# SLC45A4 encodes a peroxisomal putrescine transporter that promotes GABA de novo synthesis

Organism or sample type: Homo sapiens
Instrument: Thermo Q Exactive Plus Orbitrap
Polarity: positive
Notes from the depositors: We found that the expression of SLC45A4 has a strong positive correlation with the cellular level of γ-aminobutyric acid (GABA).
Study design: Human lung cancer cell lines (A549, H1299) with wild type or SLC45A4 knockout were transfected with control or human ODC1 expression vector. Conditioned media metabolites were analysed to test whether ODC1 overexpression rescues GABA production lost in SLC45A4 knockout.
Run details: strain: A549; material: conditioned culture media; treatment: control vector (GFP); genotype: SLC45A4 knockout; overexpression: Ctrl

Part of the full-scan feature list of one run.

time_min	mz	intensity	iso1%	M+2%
6.19	813.999	3.4e5	77	-
6.19	240.967	3.4e5	-	-
6.19	622.977	3.3e5	-	-
6.19	715.457	3.1e5	-	-
6.19	826.480	2.7e5	-	-
6.20	212.972	7.0e5	-	-
6.20	738.916	4.2e5	-	-
6.20	950.961	4.0e5	-	-
6.20	633.454	3.7e5	-	-
6.20	540.973	3.0e5	-	-
6.20	244.954	2.8e5	-	-
6.20	931.943	2.8e5	-	-
6.21	496.958	6.5e5	-	-
6.21	666.945	3.2e5	-	-
6.21	568.978	2.8e5	-	-
6.21	870.938	2.6e5	-	-
6.21	461.995	2.6e5	-	-
6.21	622.951	1.3e6	-	-
6.21	726.936	1.1e6	-	-
6.21	133.982	1.1e6	-	-
6.21	598.990	8.9e5	-	-
6.21	524.953	5.4e5	-	-
6.21	590.994	3.3e5	-	-
6.21	820.919	3.2e5	-	-
6.21	508.991	2.9e5	-	-
6.21	551.451	2.7e5	-	-
6.21	779.917	2.5e5	-	-
6.22	509.948	1.1e6	-	-
6.22	527.992	3.0e5	-	-
6.22	83.061	1.3e6	-	-
6.22	293.963	1.1e6	30	-
6.22	808.939	8.2e5	-	-
6.22	788.936	2.8e5	-	-
6.23	305.157	4.9e5	-	-
6.23	170.978	3.4e5	-	-
6.23	615.912	2.6e5	-	-
6.23	540.948	1.5e6	-	-
6.23	480.927	9.2e5	-	-
6.23	832.898	2.5e5	-	-
6.24	521.928	3.4e5	-	-
6.25	332.952	1.4e6	-	-
6.25	261.131	8.2e5	-	-
6.25	384.207	6.4e5	-	-
6.25	624.930	4.3e5	-	-
6.25	542.928	4.1e5	-	-
6.25	600.970	3.9e5	-	-
6.25	578.961	3.9e5	-	-
6.25	520.945	3.6e5	-	-
6.25	128.954	2.6e7	-	-
6.25	458.945	9.8e5	-	-
6.25	104.959	5.2e5	-	-
6.25	186.916	3.1e5	-	-
6.26	268.858	2.6e5	-	-
6.26	277.089	2.6e5	-	-
6.27	250.949	3.3e6	-	-
6.27	376.942	1.5e6	-	-
6.27	316.921	9.3e5	-	-
6.27	398.924	8.3e5	-	-
6.27	294.939	7.9e5	-	-
6.27	106.972	7.4e5	-	-
6.27	299.110	4.2e5	-	-
6.27	129.957	3.6e5	-	-
6.27	272.957	4.1e5	-	-
6.28	273.167	3.0e5	-	-
6.29	105.027	5.5e5	-	-
6.30	171.063	2.8e5	-	-
6.30	228.132	6.9e6	6	-
6.30	173.078	3.0e6	7	-
6.30	210.957	1.7e6	4	-
6.30	365.136	7.5e5	-	-
6.30	337.104	6.1e5	-	-
6.30	261.110	6.0e5	19	-
6.30	619.882	3.2e5	30	-
6.30	460.924	3.2e5	-	-
6.30	219.110	3.1e5	-	-
6.30	378.921	2.9e5	-	-
6.31	215.125	8.4e5	12	-
6.31	169.083	7.5e5	-	-
6.31	144.985	3.0e5	-	-
6.31	139.011	2.9e5	-	-
6.32	114.078	5.6e5	-	-
6.33	217.105	2.1e6	-	-
6.33	201.073	6.2e5	-	-
6.33	215.089	2.7e5	-	-
6.33	234.918	1.1e6	-	-
6.33	274.910	4.1e5	-	-
6.33	104.959	2.6e5	-	-
6.34	247.167	4.9e5	-	-
6.34	318.900	4.2e5	-	-
6.34	105.027	2.7e5	-	-
6.34	168.946	1.1e6	-	-
6.34	380.900	3.2e5	-	-
6.35	203.223	2.6e6	11	-
6.35	296.918	4.7e5	-	-
6.39	146.165	1.1e6	8	-
6.39	152.203	2.7e5	-	-
6.56	176.139	4.2e5	9	-
6.60	132.066	4.0e6	5	-
6.60	132.077	2.0e6	8	-
6.61	86.061	3.6e5	-	-
6.61	90.056	3.3e5	-	-
6.76	175.001	3.5e5	-	-
6.79	151.109	1.1e6	-	-
6.79	241.050	3.7e5	-	-
6.82	162.113	7.7e5	-	-
6.83	114.103	3.1e5	-	-
6.84	199.001	2.7e6	-	-
6.84	75.056	5.2e5	-	-
6.85	200.997	1.0e6	-	-
6.90	165.051	6.5e5	-	-
6.90	140.002	5.0e5	-	-
6.90	129.066	3.6e5	-	-
6.90	222.055	2.5e5	-	-
6.91	181.028	2.3e6	-	-
6.91	200.023	5.0e5	-	-
6.93	571.932	7.1e6	20	5
6.93	537.878	1.5e6	17	-
6.93	569.937	1.4e6	-	-
6.94	554.906	6.0e6	19	5
6.94	552.911	1.1e6	18	-
6.94	578.906	7.9e5	21	5
6.94	588.959	4.1e5	22	-
6.94	214.988	3.3e5	-	-
6.94	379.252	3.0e5	-	-
6.94	614.940	2.7e5	25	-
6.94	535.883	2.6e5	21	-
6.95	102.055	3.3e5	-	-
6.97	194.118	4.3e5	-	-
6.97	187.058	2.9e5	-	-
6.97	383.204	1.6e6	20	-
6.97	120.066	1.5e6	-	-
6.97	378.249	1.4e6	-	-
7.09	162.907	2.8e5	-	-
7.18	90.055	2.6e5	-	-
7.33	365.106	1.3e6	13	3
7.33	360.150	5.3e5	-	-
7.44	166.053	3.6e5	-	-
7.45	131.118	3.6e5	-	-
7.45	104.071	3.0e5	-	-
7.50	361.222	9.8e5	-	-
7.51	171.076	8.7e5	9	-
7.51	337.110	3.1e5	-	-
7.51	169.058	9.0e6	6	1
7.51	131.053	1.5e6	-	-
7.51	151.048	4.6e5	-	-
7.53	147.076	7.8e7	6	-
7.53	130.050	2.7e7	-	-
7.53	84.045	6.5e6	5	-
7.53	101.071	2.0e6	5	-
7.54	148.074	6.2e5	-	-
7.55	185.032	6.3e5	-	-
7.55	149.081	5.7e5	7	-
7.55	152.032	3.8e5	-	-
7.55	191.040	1.5e6	7	-
7.56	359.091	2.6e5	-	-
7.58	419.275	3.5e5	-	-
7.69	106.050	7.5e5	-	-
7.83	133.061	3.2e6	-	-
7.83	177.025	4.6e5	-	-
7.85	155.043	3.4e5	-	-
7.89	87.056	2.6e5	-	-
8.03	181.994	5.2e5	-	-
8.42	225.148	3.8e5	-	-
8.51	157.134	2.0e6	-	-
8.65	128.954	4.0e5	-	-
8.68	146.165	4.3e5	-	-
8.72	203.223	2.9e5	11	-
8.75	257.100	2.8e5	-	-
8.77	102.055	5.9e5	-	-
8.77	148.060	1.9e7	5	1
8.77	130.050	2.5e6	5	-
8.77	156.077	1.6e6	8	-
8.77	84.045	1.3e6	5	-
8.78	192.024	8.6e5	6	-
8.79	208.044	4.5e5	-	-
8.79	154.072	6.9e5	7	-
8.79	176.139	3.8e5	-	-
8.79	111.056	2.9e5	-	-
8.90	162.907	2.7e5	-	-
8.95	134.045	4.5e5	-	-
9.51	147.076	9.1e5	-	-
9.51	130.050	3.7e5	-	-
9.54	142.939	1.3e6	-	-
9.54	262.888	6.6e5	-	-
9.54	183.965	2.8e5	-	-
9.54	343.154	3.2e5	-	-
9.55	89.035	9.4e5	-	-
9.55	257.933	4.4e5	-	-
9.60	332.149	2.7e5	-	-
9.61	360.181	4.2e5	-	-
9.64	276.119	1.1e6	8	-
9.69	112.051	9.0e5	-	-
9.69	155.056	5.1e5	-	-
9.96	383.204	1.2e6	20	-
10.09	241.031	2.9e5	-	-
10.40	181.994	4.3e5	-	-
10.70	117.104	4.3e5	-	-
10.75	181.139	3.6e7	-	-
10.75	175.119	3.7e6	-	-
10.75	419.275	2.9e5	-	-
10.79	180.136	1.6e6	-	-
10.80	203.121	9.5e5	-	-
10.80	127.098	3.0e5	-	-
10.84	135.114	6.0e6	-	-
10.84	134.130	6.5e5	-	-
10.84	130.098	5.9e5	-	-
10.84	182.136	4.9e5	-	-
10.88	132.115	2.7e6	-	-
10.88	151.109	4.2e5	-	-
10.90	74.079	6.6e5	-	-
10.91	117.104	6.4e5	-	-
11.19	117.104	3.4e5	-	-
11.25	122.109	7.1e5	-	-
11.25	121.088	3.2e5	-	-
11.26	139.135	1.7e6	-	-
11.31	138.114	5.4e5	-	-
11.56	130.086	4.9e5	-	-
11.57	147.113	1.8e6	7	-
11.57	84.081	3.4e5	-	-
11.68	102.092	2.6e5	-	-
12.64	257.100	3.0e5	-	-
13.14	88.051	3.5e6	2	-
15.43	128.954	4.1e5	-	-
15.63	165.051	8.7e5	-	-
15.64	209.102	4.0e5	-	-
15.65	176.139	2.9e5	-	-
15.66	106.087	3.5e5	-	-
15.69	343.145	7.9e5	-	-
15.69	270.155	3.0e5	-	-
15.70	118.087	7.9e6	-	-
15.72	139.050	3.6e5	-	-
15.72	74.097	1.3e6	-	-
15.72	130.061	5.4e5	-	-
15.72	133.097	2.9e5	-	-
15.76	252.144	3.3e5	-	-
15.76	208.044	3.6e5	-	-
15.77	119.090	4.3e5	-	-
15.78	144.040	2.6e5	-	-
15.79	142.948	5.0e5	-	-
15.83	136.062	3.3e5	-	-
15.83	186.062	3.3e5	-	-
15.83	134.081	3.7e5	-	-
15.85	116.071	4.1e5	-	-
15.88	104.071	6.3e5	-	-
15.89	122.081	1.6e6	-	-
15.89	156.077	4.1e5	-	-
16.43	312.253	1.1e6	-	-
16.46	279.159	8.3e5	-	-
16.46	156.040	4.4e5	-	-
16.55	217.107	3.0e5	-	-
16.67	132.102	2.7e5	-	-
16.74	87.045	3.7e5	-	-
16.79	166.107	4.7e5	-	-
16.87	327.141	4.2e5	-	-
16.88	340.248	4.4e5	23	-
16.89	144.982	5.8e5	-	-
16.90	175.097	2.9e5	-	-
17.02	88.076	5.3e5	-	-
17.42	300.202	7.6e5	-	-
17.43	210.134	3.0e5	-	-
17.45	89.060	3.2e5	-	-
17.54	344.228	5.3e5	-	-
17.54	245.150	2.9e5	12	-
17.57	168.123	1.4e6	-	-
17.57	212.149	6.6e5	-	-
17.62	388.254	3.3e5	-	-
17.77	151.097	3.1e6	-	-
17.83	228.196	2.7e5	-	-
17.89	239.128	4.9e5	-	-
17.91	371.316	6.2e5	24	-
17.91	391.284	3.5e5	25	-
17.92	388.342	4.8e5	-	-
17.96	100.076	4.1e5	-	-
18.00	419.316	5.1e5	26	-
18.00	122.097	1.4e6	9	-
18.14	138.091	4.3e5	10	-
18.19	383.204	9.7e5	-	-
18.35	680.480	4.8e5	44	12
18.62	647.459	5.6e5	46	12
18.99	310.201	5.4e5	-	-
19.09	204.052	2.8e5	-	-
19.09	203.068	2.7e5	-	-
19.09	296.100	2.6e5	-	-
19.83	178.123	3.4e5	-	-
20.03	102.128	1.3e6	8	-
20.05	116.107	3.4e5	-	-
20.37	154.072	3.9e5	-	-
20.51	88.113	2.2e6	-	-
20.67	88.051	2.4e6	-	-
20.77	129.102	4.1e5	-	-
21.32	115.087	1.6e6	6	-
21.61	419.275	1.0e6	22	4
21.64	176.139	4.5e5	10	-
